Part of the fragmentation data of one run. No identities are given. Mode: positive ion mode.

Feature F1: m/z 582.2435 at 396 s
{"ions": {"437.1934": 1.00,"438.1955": 0.46,"135.0007": 0.20,"318.2144": 0.15,"437.2548": 0.14,"331.0215": 0.13,"175.0345": 0.12,"201.0856": 0.12,"164.9252": 0.12,"343.1196": 0.11,"440.2236": 0.11,"112.1198": 0.11,"288.2798": 0.11,"547.0701": 0.10,"416.9045": 0.10,"418.0418": 0.10,"312.9034": 0.10,"489.1434": 0.09}}

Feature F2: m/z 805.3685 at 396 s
{"ions": {"437.1936": 1.00,"438.1937": 0.44,"439.1972": 0.12,"391.1665": 0.07,"438.2473": 0.03,"529.1237": 0.03,"91.0583": 0.03,"299.1541": 0.03,"729.3773": 0.03,"392.1585": 0.03,"366.1773": 0.03,"379.9647": 0.03,"398.2086": 0.02,"440.0277": 0.02,"455.2124": 0.02,"680.0541": 0.02,"391.4381": 0.02,"184.0691": 0.02}}

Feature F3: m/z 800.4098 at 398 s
{"ions": {"437.1912": 1.00,"415.2095": 0.46,"369.1817": 0.34,"119.0851": 0.24,"438.1979": 0.18,"119.1019": 0.15,"504.8041": 0.13,"257.0848": 0.13,"184.0879": 0.13,"147.0661": 0.12,"459.1729": 0.12,"183.1478": 0.11,"335.9188": 0.11,"135.0804": 0.11,"415.2825": 0.11,"645.0430": 0.11,"281.1492": 0.11,"386.1989": 0.11}}

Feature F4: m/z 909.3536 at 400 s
{"ions": {"437.1959": 1.00,"438.1878": 0.18,"629.5807": 0.16,"495.1468": 0.16,"310.8775": 0.16,"415.2079": 0.15,"526.2828": 0.14,"168.0441": 0.14,"459.1769": 0.14,"438.2318": 0.14,"727.0162": 0.13,"427.1543": 0.13,"437.2752": 0.13,"135.0006": 0.12,"388.1256": 0.12,"850.0418": 0.12,"364.9417": 0.12,"436.9137": 0.12}}

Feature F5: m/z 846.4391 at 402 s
{"ions": {"437.1906": 1.00,"415.2097": 0.14,"135.0833": 0.12,"439.1960": 0.10,"438.1943": 0.09,"119.0840": 0.09,"86.0952": 0.08,"477.9527": 0.08,"281.1442": 0.08,"428.2059": 0.07,"129.1028": 0.07,"336.8881": 0.07,"234.1822": 0.06,"435.1810": 0.06,"645.8972": 0.06,"672.9595": 0.06,"219.0218": 0.06,"653.0234": 0.06}}

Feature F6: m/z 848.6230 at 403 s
{"ions": {"437.1929": 1.00,"808.0026": 0.11,"438.1962": 0.10,"439.1953": 0.04,"415.2145": 0.04,"164.9405": 0.04,"234.9892": 0.03,"435.1694": 0.03,"361.8760": 0.03,"536.1473": 0.03,"144.9834": 0.03,"450.7334": 0.03,"331.1516": 0.03,"363.4054": 0.03,"477.1064": 0.03,"808.9957": 0.03,"438.0322": 0.03,"431.1077": 0.03}}

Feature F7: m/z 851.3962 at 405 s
{"ions": {"437.1939": 1.00,"438.1941": 0.50,"808.0023": 0.11,"439.1933": 0.11,"436.1780": 0.10,"135.0076": 0.08,"337.1364": 0.08,"170.0601": 0.07,"172.1195": 0.07,"435.1744": 0.07,"453.1761": 0.07,"236.9680": 0.07,"170.1198": 0.07,"184.0737": 0.07,"179.0149": 0.07,"421.2068": 0.07,"233.0430": 0.07,"451.2105": 0.07}}

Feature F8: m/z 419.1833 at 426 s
{"ions": {"419.1828": 1.00,"321.1483": 0.28,"298.0479": 0.18,"146.9807": 0.17,"108.0880": 0.16,"168.0365": 0.16,"232.9217": 0.15,"184.9790": 0.14,"300.9515": 0.14,"137.0875": 0.13,"149.0205": 0.13,"361.2298": 0.13,"133.0584": 0.13,"361.1505": 0.13,"239.0013": 0.12,"153.9947": 0.12,"80.9491": 0.12,"357.1947": 0.12}}

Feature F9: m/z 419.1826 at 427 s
{"ions": {"419.1832": 1.00,"120.0919": 0.12,"95.0854": 0.10,"221.0537": 0.10,"245.0161": 0.09,"179.1054": 0.09,"203.0410": 0.09,"317.1586": 0.09,"361.1755": 0.09,"278.0079": 0.09,"247.8903": 0.08,"149.0642": 0.08,"220.0913": 0.08,"303.1143": 0.08,"169.0094": 0.08,"177.0866": 0.07,"285.1126": 0.07,"402.2133": 0.07}}

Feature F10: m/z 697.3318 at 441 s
{"ions": {"419.1829": 1.00,"420.1808": 0.30,"693.4730": 0.18,"694.4791": 0.16,"421.1996": 0.14,"301.1404": 0.09,"695.4765": 0.08,"142.9512": 0.07,"438.2401": 0.06,"287.9928": 0.06,"325.1522": 0.06,"189.1632": 0.06,"505.2996": 0.06,"135.0059": 0.06,"337.2786": 0.05,"692.6984": 0.05,"374.0281": 0.05,"385.4203": 0.05}}

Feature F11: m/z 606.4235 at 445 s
{"ions": {"606.4267": 1.00,"134.1014": 0.16,"247.2046": 0.14,"230.0333": 0.14,"110.0477": 0.14,"336.9831": 0.13,"179.1053": 0.13,"135.0007": 0.13,"417.2616": 0.13,"133.0813": 0.12,"473.1195": 0.12,"456.3004": 0.12,"319.1617": 0.12,"457.9282": 0.12,"281.0021": 0.11,"604.4290": 0.11,"103.0394": 0.11,"206.0888": 0.11}}

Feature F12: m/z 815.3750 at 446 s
{"ions": {"419.1814": 1.00,"420.1892": 0.21,"421.1902": 0.17,"184.0712": 0.13,"419.2614": 0.11,"110.0164": 0.08,"180.8976": 0.07,"272.0572": 0.07,"812.5547": 0.07,"419.3364": 0.07,"301.1308": 0.07,"148.9306": 0.07,"247.2364": 0.06,"274.0853": 0.06,"204.0818": 0.06,"319.1704": 0.06,"397.1222": 0.06,"372.9065": 0.06}}

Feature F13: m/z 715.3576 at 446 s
{"ions": {"319.1679": 1.00,"419.1801": 0.82,"320.1682": 0.35,"420.1846": 0.16,"392.0559": 0.15,"320.2545": 0.14,"295.1242": 0.13,"123.1183": 0.12,"633.0473": 0.12,"176.0667": 0.12,"256.8171": 0.11,"334.8481": 0.11,"389.1212": 0.11,"310.8773": 0.11,"318.8990": 0.11,"353.1598": 0.11,"80.9473": 0.10,"348.9770": 0.10}}

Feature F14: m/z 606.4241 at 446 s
{"ions": {"606.4296": 1.00,"103.0394": 0.27,"548.2888": 0.24,"183.8317": 0.24,"372.9525": 0.23,"249.2095": 0.22,"204.8834": 0.21,"486.2020": 0.21,"211.0814": 0.20,"270.9730": 0.20,"322.0805": 0.19,"419.2049": 0.19,"135.0076": 0.19,"180.1177": 0.18,"398.9703": 0.18,"209.1220": 0.18,"206.9429": 0.17,"420.1823": 0.17}}

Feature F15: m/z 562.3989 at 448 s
{"ions": {"562.4008": 1.00,"419.1800": 0.43,"233.1008": 0.19,"165.0913": 0.18,"326.0278": 0.17,"229.0486": 0.17,"168.0319": 0.16,"430.9511": 0.16,"287.1941": 0.14,"301.1482": 0.14,"311.2599": 0.14,"175.0292": 0.14,"508.5181": 0.14,"385.2451": 0.13,"366.9460": 0.13,"149.0909": 0.13,"257.1805": 0.13,"502.0033": 0.13}}

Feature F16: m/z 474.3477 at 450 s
{"ions": {"474.3476": 1.00,"305.1531": 0.21,"119.0873": 0.17,"470.0632": 0.13,"254.9823": 0.13,"179.1133": 0.13,"331.3254": 0.13,"175.0344": 0.12,"383.2420": 0.12,"121.0624": 0.12,"164.9278": 0.12,"167.0381": 0.11,"343.3516": 0.11,"217.0524": 0.11,"409.7793": 0.11,"419.4166": 0.11,"183.9935": 0.10,"180.1284": 0.10}}

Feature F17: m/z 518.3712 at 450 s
{"ions": {"518.3703": 1.00,"246.2029": 0.24,"147.0155": 0.23,"250.9196": 0.23,"314.8156": 0.22,"381.9628": 0.22,"294.0018": 0.21,"465.7889": 0.21,"363.9780": 0.21,"301.1308": 0.20,"415.8579": 0.19,"482.1696": 0.19,"135.0035": 0.19,"147.0710": 0.18,"255.0553": 0.18,"132.9850": 0.18,"333.1334": 0.18,"514.5776": 0.18}}

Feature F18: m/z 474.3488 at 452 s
{"ions": {"474.3476": 1.00,"472.4325": 0.13,"315.1898": 0.13,"413.2677": 0.12,"471.4436": 0.11,"310.9304": 0.10,"454.4426": 0.10,"77.0377": 0.09,"94.9033": 0.09,"195.0984": 0.09,"176.0617": 0.09,"251.0363": 0.09,"168.0417": 0.08,"457.2523": 0.08,"246.9366": 0.08,"250.1772": 0.08,"471.7328": 0.08,"269.0622": 0.08}}

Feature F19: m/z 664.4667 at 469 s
{"ions": {"664.4695": 1.00,"135.0868": 0.27,"493.2541": 0.24,"163.0314": 0.24,"240.0319": 0.23,"154.0885": 0.20,"598.9242": 0.20,"498.7838": 0.20,"626.3483": 0.20,"194.0696": 0.20,"156.9867": 0.19,"361.1506": 0.19,"449.2367": 0.19,"271.0517": 0.18,"133.0882": 0.17,"404.0292": 0.16,"189.0294": 0.16,"196.8655": 0.16}}

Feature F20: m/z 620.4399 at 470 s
{"ions": {"620.4421": 1.00,"89.0605": 0.12,"455.9852": 0.10,"540.0091": 0.09,"558.0250": 0.09,"298.9580": 0.08,"134.0876": 0.08,"380.9572": 0.08,"331.9552": 0.08,"253.1793": 0.08,"175.8849": 0.08,"302.2046": 0.08,"544.5852": 0.07,"445.0582": 0.07,"539.1481": 0.07,"132.9919": 0.07,"274.2124": 0.07,"368.1715": 0.07}}

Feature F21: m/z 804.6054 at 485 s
{"ions": {"184.0735": 1.00,"177.1157": 0.26,"591.3552": 0.26,"133.0876": 0.25,"135.0031": 0.23,"280.2663": 0.17,"134.0946": 0.16,"247.8214": 0.15,"377.0023": 0.15,"804.5957": 0.15,"364.9155": 0.14,"175.1003": 0.14,"343.1345": 0.14,"488.8183": 0.14,"717.4223": 0.13,"162.0531": 0.13,"304.9757": 0.12,"315.0098": 0.12}}

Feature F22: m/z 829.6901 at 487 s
{"ions": {"184.0733": 1.00,"185.0751": 0.17,"171.1793": 0.13,"498.7704": 0.11,"135.0054": 0.10,"269.9890": 0.10,"437.9409": 0.10,"113.8631": 0.10,"374.7515": 0.10,"825.7203": 0.10,"491.0358": 0.09,"182.0786": 0.09,"358.9778": 0.09,"454.9470": 0.09,"568.9658": 0.09,"112.8937": 0.09,"149.0156": 0.09,"193.9865": 0.09}}

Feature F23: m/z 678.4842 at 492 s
{"ions": {"678.4782": 1.00,"461.2929": 0.29,"134.0854": 0.25,"310.8778": 0.24,"447.1830": 0.23,"302.9724": 0.23,"184.0798": 0.22,"133.0790": 0.21,"244.0990": 0.21,"336.8994": 0.21,"393.2970": 0.21,"520.3488": 0.21,"483.1607": 0.20,"377.1779": 0.20,"353.2122": 0.19,"399.1532": 0.19,"365.1395": 0.17,"154.9262": 0.17}}

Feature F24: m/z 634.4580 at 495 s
{"ions": {"634.4563": 1.00,"135.0054": 0.30,"184.9845": 0.19,"578.0110": 0.19,"295.0835": 0.19,"467.2233": 0.19,"543.1578": 0.19,"200.9560": 0.18,"338.1083": 0.18,"80.9455": 0.18,"566.2145": 0.18,"604.0875": 0.17,"198.8649": 0.17,"349.9435": 0.16,"268.8863": 0.15,"292.9565": 0.15,"298.0962": 0.15,"332.3105": 0.15}}

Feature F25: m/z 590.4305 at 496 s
{"ions": {"590.4331": 1.00,"135.0036": 0.22,"378.0488": 0.20,"331.2095": 0.19,"337.1012": 0.17,"546.0474": 0.17,"131.0709": 0.16,"257.2122": 0.16,"429.1123": 0.16,"250.0795": 0.16,"273.9853": 0.16,"273.1764": 0.15,"304.9859": 0.15,"342.8986": 0.15,"543.7041": 0.14,"51.0634": 0.14,"353.2719": 0.14,"439.1689": 0.14}}

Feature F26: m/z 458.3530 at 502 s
{"ions": {"458.3523": 1.00,"261.1289": 0.09,"316.1575": 0.06,"456.2539": 0.06,"157.0838": 0.05,"164.0763": 0.05,"456.7211": 0.05,"124.9937": 0.05,"391.7689": 0.05,"273.1371": 0.05,"427.9233": 0.05,"115.0349": 0.05,"169.1231": 0.05,"236.2984": 0.05,"260.9882": 0.05,"389.8668": 0.05,"300.7206": 0.05,"370.0714": 0.05}}

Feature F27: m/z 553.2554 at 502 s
{"ions": {"553.2545": 1.00,"550.6307": 0.17,"119.0846": 0.11,"405.1795": 0.10,"151.0757": 0.10,"177.0734": 0.09,"472.8733": 0.09,"253.1446": 0.09,"353.2783": 0.09,"140.0758": 0.08,"311.0565": 0.08,"194.0170": 0.08,"242.0040": 0.08,"551.6272": 0.08,"226.9564": 0.08,"299.1969": 0.08,"419.1863": 0.08,"427.1506": 0.07}}

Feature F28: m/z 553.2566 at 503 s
{"ions": {"553.2579": 1.00,"419.1798": 0.21,"551.6325": 0.17,"550.6183": 0.14,"119.0848": 0.13,"286.1071": 0.11,"140.0712": 0.11,"109.0989": 0.11,"236.1457": 0.11,"550.6533": 0.11,"357.1611": 0.11,"223.1602": 0.10,"385.1827": 0.10,"235.1509": 0.09,"327.1954": 0.09,"357.2325": 0.09,"173.1147": 0.09,"176.0749": 0.08}}

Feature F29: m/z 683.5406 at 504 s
{"ions": {"353.2664": 1.00,"354.2732": 0.22,"351.2787": 0.11,"172.8219": 0.10,"284.8677": 0.10,"594.6848": 0.10,"622.0276": 0.10,"179.1028": 0.10,"291.8144": 0.10,"154.1009": 0.10,"311.2533": 0.09,"339.1032": 0.09,"337.0965": 0.09,"262.7929": 0.09,"354.3116": 0.09,"532.2928": 0.09,"555.2795": 0.09,"167.0074": 0.08}}

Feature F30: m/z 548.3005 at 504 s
{"ions": {"119.0868": 1.00,"545.4020": 0.41,"133.0637": 0.32,"135.0816": 0.25,"546.4115": 0.23,"135.0008": 0.16,"307.1110": 0.16,"108.0901": 0.15,"198.8621": 0.15,"334.9175": 0.15,"120.0868": 0.14,"111.0421": 0.14,"134.0693": 0.14,"237.1978": 0.14,"272.3231": 0.13,"413.2597": 0.13,"173.0964": 0.13,"145.1033": 0.12}}

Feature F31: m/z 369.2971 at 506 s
{"ions": {"369.2962": 1.00,"133.1089": 0.10,"299.1851": 0.09,"107.0900": 0.09,"324.3203": 0.08,"252.1178": 0.08,"200.0946": 0.08,"201.1618": 0.07,"328.1418": 0.07,"267.2816": 0.07,"193.8122": 0.07,"109.1114": 0.06,"302.0977": 0.06,"173.0101": 0.06,"337.1732": 0.05,"272.1623": 0.05}}

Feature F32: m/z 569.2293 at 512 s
{"ions": {"569.2273": 1.00,"289.1748": 0.13,"314.0331": 0.13,"83.9434": 0.12,"240.8456": 0.11,"332.9737": 0.11,"325.2095": 0.11,"567.1984": 0.10,"147.0131": 0.10,"237.0904": 0.10,"204.1755": 0.10,"241.1048": 0.09,"138.9066": 0.08,"441.3086": 0.08,"554.2584": 0.08,"341.8650": 0.07,"446.4642": 0.07,"413.3402": 0.07}}

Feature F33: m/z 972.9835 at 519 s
{"ions": {"637.3027": 1.00,"337.1046": 0.51,"659.2811": 0.48,"638.3086": 0.31,"654.3293": 0.23,"338.1043": 0.20,"660.2914": 0.15,"655.3383": 0.12,"639.3095": 0.11,"339.1361": 0.09,"336.1984": 0.08,"581.2435": 0.07,"337.2704": 0.06,"336.1317": 0.05,"335.1595": 0.05,"117.0929": 0.05,"335.2085": 0.05,"332.1401": 0.05}}

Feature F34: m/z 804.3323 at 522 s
{"ions": {"184.0736": 1.00,"659.2878": 0.28,"802.6746": 0.26,"168.0365": 0.25,"166.0973": 0.20,"346.0830": 0.16,"135.0031": 0.14,"165.1152": 0.13,"327.2889": 0.13,"539.7578": 0.13,"553.2529": 0.12,"607.5466": 0.12,"166.1134": 0.12,"249.0120": 0.12,"372.0703": 0.12,"167.0484": 0.12,"691.3238": 0.12,"134.0278": 0.11}}

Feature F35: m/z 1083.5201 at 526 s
{"ions": {"553.2548": 1.00,"554.2588": 0.55,"555.2584": 0.11,"532.2730": 0.08,"553.3865": 0.07,"224.0163": 0.07,"691.3145": 0.07,"134.0199": 0.07,"390.3931": 0.06,"397.2018": 0.06,"261.1778": 0.06,"570.0763": 0.06,"107.9723": 0.06,"551.9447": 0.06,"323.8099": 0.06,"557.4600": 0.06,"140.0712": 0.05,"281.1357": 0.05}}

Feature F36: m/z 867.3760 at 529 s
{"ions": {"553.2529": 1.00,"337.1031": 0.52,"554.2546": 0.18,"618.4283": 0.13,"338.9897": 0.12,"226.9564": 0.10,"381.0582": 0.10,"552.2621": 0.09,"274.0348": 0.09,"336.2174": 0.09,"592.6068": 0.09,"146.9866": 0.09,"409.9847": 0.09,"308.8727": 0.08,"312.0285": 0.08,"223.7782": 0.08,"135.0033": 0.08,"202.1158": 0.08}}

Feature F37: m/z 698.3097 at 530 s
{"ions": {"553.2538": 1.00,"554.2639": 0.16,"616.3340": 0.10,"164.0890": 0.10,"439.0399": 0.09,"134.9962": 0.08,"352.9844": 0.08,"309.2886": 0.08,"346.8340": 0.08,"107.0612": 0.08,"553.3651": 0.08,"109.0989": 0.07,"175.0029": 0.07,"158.9655": 0.07,"479.1273": 0.07,"383.9391": 0.07,"159.1084": 0.07,"279.1326": 0.07}}

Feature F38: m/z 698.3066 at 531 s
{"ions": {"553.2539": 1.00,"555.2594": 0.26,"114.0881": 0.22,"364.0579": 0.21,"558.9393": 0.21,"96.9241": 0.21,"265.1636": 0.20,"524.8890": 0.18,"256.9702": 0.18,"503.7866": 0.18,"651.3846": 0.17,"253.0214": 0.17,"366.8666": 0.17,"554.2553": 0.17,"165.0403": 0.16,"273.1570": 0.15,"312.1726": 0.14,"182.0278": 0.14}}

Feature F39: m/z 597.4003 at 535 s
{"ions": {"219.1739": 1.00,"347.7862": 0.17,"365.2041": 0.15,"220.1837": 0.14,"203.1410": 0.13,"317.1798": 0.13,"383.8222": 0.13,"124.0908": 0.13,"337.2169": 0.13,"226.0589": 0.12,"184.8925": 0.12,"594.3647": 0.12,"594.2823": 0.12,"335.8603": 0.11,"220.2181": 0.10,"519.2747": 0.10,"125.0960": 0.10,"187.0722": 0.10}}

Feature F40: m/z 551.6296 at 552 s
{"ions": {"551.6279": 1.00,"87.0440": 0.42,"241.9450": 0.40,"133.0675": 0.40,"298.3499": 0.39,"171.9551": 0.38,"283.0685": 0.36,"274.8249": 0.36,"331.1335": 0.36,"242.8921": 0.35,"191.1066": 0.34,"373.2058": 0.34,"419.2088": 0.33,"300.1621": 0.32,"365.9297": 0.31,"242.8443": 0.31,"300.8720": 0.31,"347.7821": 0.31}}

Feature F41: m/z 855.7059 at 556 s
{"ions": {"184.0718": 1.00,"185.0703": 0.15,"852.6895": 0.12,"125.0026": 0.08,"119.0759": 0.07,"437.1841": 0.07,"209.0215": 0.07,"179.2145": 0.06,"312.9631": 0.06,"135.0030": 0.06,"344.0518": 0.06,"531.9211": 0.06,"792.5408": 0.06,"345.3694": 0.06,"855.6945": 0.06,"206.8972": 0.06,"216.9235": 0.06,"190.0173": 0.06}}

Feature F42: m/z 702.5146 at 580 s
{"ions": {"177.0912": 1.00,"226.9472": 0.26,"203.1271": 0.15,"80.9454": 0.14,"229.2500": 0.14,"178.0987": 0.14,"210.1552": 0.14,"71.9715": 0.13,"184.0743": 0.13,"443.7338": 0.13,"590.2471": 0.13,"117.0912": 0.12,"149.0228": 0.12,"559.5074": 0.12,"133.0583": 0.12,"354.8652": 0.12,"554.8058": 0.12,"176.0747": 0.11}}

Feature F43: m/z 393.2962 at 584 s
{"ions": {"149.0240": 1.00,"82.9459": 0.17,"184.8865": 0.14,"113.0183": 0.14,"196.9771": 0.14,"267.1800": 0.13,"162.0488": 0.13,"285.0722": 0.12,"217.0319": 0.11,"218.1138": 0.11,"151.0316": 0.11,"150.0268": 0.10,"326.1964": 0.10,"121.0297": 0.10,"80.9473": 0.10,"300.7964": 0.09,"168.0416": 0.09,"107.0468": 0.08}}

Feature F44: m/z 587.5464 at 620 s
{"ions": {"587.5445": 1.00,"218.9160": 0.25,"216.9245": 0.21,"184.8849": 0.19,"190.0310": 0.13,"90.9786": 0.13,"427.3024": 0.13,"222.8750": 0.13,"315.1543": 0.13,"190.9171": 0.12,"437.1591": 0.12,"441.2877": 0.12,"178.0109": 0.12,"258.9112": 0.12,"473.2752": 0.12,"265.8987": 0.11,"381.2792": 0.11,"303.1522": 0.11}}

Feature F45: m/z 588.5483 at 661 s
{"ions": {"216.9198": 1.00,"360.3880": 0.99,"250.8506": 0.97,"206.8978": 0.92,"588.5515": 0.91,"147.0349": 0.87,"261.9590": 0.85,"367.0795": 0.85,"406.9129": 0.83,"138.9092": 0.80,"226.9485": 0.80,"385.8502": 0.80,"258.0133": 0.79,"352.7978": 0.79,"165.1092": 0.77,"351.9507": 0.77,"473.9678": 0.77,"163.0035": 0.76}}

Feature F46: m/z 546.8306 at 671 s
{"ions": {"296.9066": 1.00,"80.9487": 0.91,"176.0619": 0.85,"216.9202": 0.81,"177.0709": 0.69,"298.3504": 0.60,"147.0205": 0.54,"240.0969": 0.53,"245.9476": 0.52,"203.0356": 0.50,"226.9507": 0.50,"295.9004": 0.50,"158.9637": 0.48,"336.9508": 0.48,"229.9643": 0.47,"461.1718": 0.47,"234.0316": 0.46,"152.0066": 0.46}}

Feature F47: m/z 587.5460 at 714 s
{"ions": {"587.5469": 1.00,"162.9984": 0.16,"216.9227": 0.12,"120.0084": 0.11,"447.3848": 0.10,"135.0033": 0.08,"184.8906": 0.08,"158.9648": 0.08,"208.8876": 0.08,"162.0477": 0.08,"147.0151": 0.08,"230.9932": 0.08,"271.1172": 0.08,"90.9759": 0.07,"218.9161": 0.07,"342.7773": 0.07,"457.8944": 0.07,"200.9553": 0.07}}

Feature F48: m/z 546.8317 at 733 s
{"ions": {"158.9656": 1.00,"184.8953": 0.94,"208.8894": 0.74,"345.2441": 0.72,"195.9713": 0.71,"109.0989": 0.70,"544.4559": 0.70,"295.9276": 0.69,"148.0055": 0.66,"172.0336": 0.65,"270.9733": 0.60,"190.9036": 0.59,"234.0305": 0.59,"152.9605": 0.58,"244.0295": 0.58,"233.0220": 0.56,"411.1893": 0.56,"544.3724": 0.56}}

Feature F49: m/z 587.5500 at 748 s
{"ions": {"587.5451": 1.00,"216.9258": 0.34,"226.9550": 0.34,"162.0480": 0.24,"218.9177": 0.21,"226.9923": 0.18,"189.0294": 0.17,"107.9669": 0.17,"119.0846": 0.17,"132.9910": 0.16,"135.0027": 0.16,"119.9996": 0.16,"170.9661": 0.16,"138.9100": 0.15,"264.9887": 0.15,"92.9823": 0.15,"272.0016": 0.15,"357.7435": 0.14}}

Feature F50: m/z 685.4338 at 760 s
{"ions": {"685.4344": 1.00,"216.9248": 0.21,"226.9519": 0.09,"218.9209": 0.08,"233.0206": 0.06,"608.3997": 0.06,"496.2744": 0.05,"71.9429": 0.05,"184.9981": 0.05,"87.9795": 0.05,"320.9759": 0.05,"369.1926": 0.05,"264.8466": 0.05,"193.9811": 0.04,"582.3876": 0.04,"133.0837": 0.04,"221.0716": 0.04,"321.9203": 0.04}}

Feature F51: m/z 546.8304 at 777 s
{"ions": {"216.9221": 1.00,"158.9611": 0.98,"134.9995": 0.68,"206.8929": 0.65,"226.9492": 0.56,"190.0146": 0.43,"217.9319": 0.42,"162.0531": 0.42,"312.0355": 0.42,"167.0484": 0.40,"283.0085": 0.40,"195.0290": 0.39,"256.8141": 0.39,"393.9675": 0.39,"200.9560": 0.39,"236.0846": 0.38,"291.2306": 0.38,"307.1109": 0.38}}

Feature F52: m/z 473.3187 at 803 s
{"ions": {"473.3179": 1.00,"200.0626": 0.55,"202.0610": 0.43,"319.8154": 0.18,"240.9072": 0.16,"251.0517": 0.16,"306.8528": 0.16,"150.0106": 0.15,"327.1555": 0.15,"338.1992": 0.15,"388.7838": 0.15,"408.7415": 0.15,"443.8468": 0.14,"148.9985": 0.14,"189.1167": 0.14,"269.1060": 0.14,"301.1375": 0.14,"303.8031": 0.14}}

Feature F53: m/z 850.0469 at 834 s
{"ions": {"808.0005": 1.00,"808.9929": 0.19,"808.2025": 0.18,"239.0944": 0.16,"540.0297": 0.14,"551.3041": 0.11,"788.1475": 0.11,"233.0671": 0.11,"744.0468": 0.11,"137.1549": 0.11,"584.8262": 0.10,"692.6930": 0.10,"412.9156": 0.10,"282.0492": 0.09,"543.3330": 0.09,"678.9703": 0.09,"719.6914": 0.09,"155.0819": 0.08}}

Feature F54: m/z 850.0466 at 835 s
{"ions": {"807.9958": 1.00,"809.0089": 0.16,"431.8961": 0.15,"741.6465": 0.14,"369.9983": 0.13,"611.2213": 0.13,"697.7562": 0.13,"475.0756": 0.13,"691.4274": 0.13,"680.8674": 0.12,"756.5103": 0.11,"218.9776": 0.11,"683.6765": 0.11,"655.7999": 0.11,"744.6108": 0.11,"782.7100": 0.10,"686.0695": 0.10,"842.5007": 0.10}}

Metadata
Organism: Homo sapiens
Instrument: maXis
Study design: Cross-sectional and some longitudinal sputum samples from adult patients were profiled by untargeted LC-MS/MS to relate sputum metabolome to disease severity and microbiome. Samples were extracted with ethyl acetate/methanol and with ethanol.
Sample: material: mouth rinse; method: C18 reversed-phase, positive ESI, maXis qTOF
Project: Cross Sectional CF Sputum Samples
Tags: cystic fibrosis, sputum
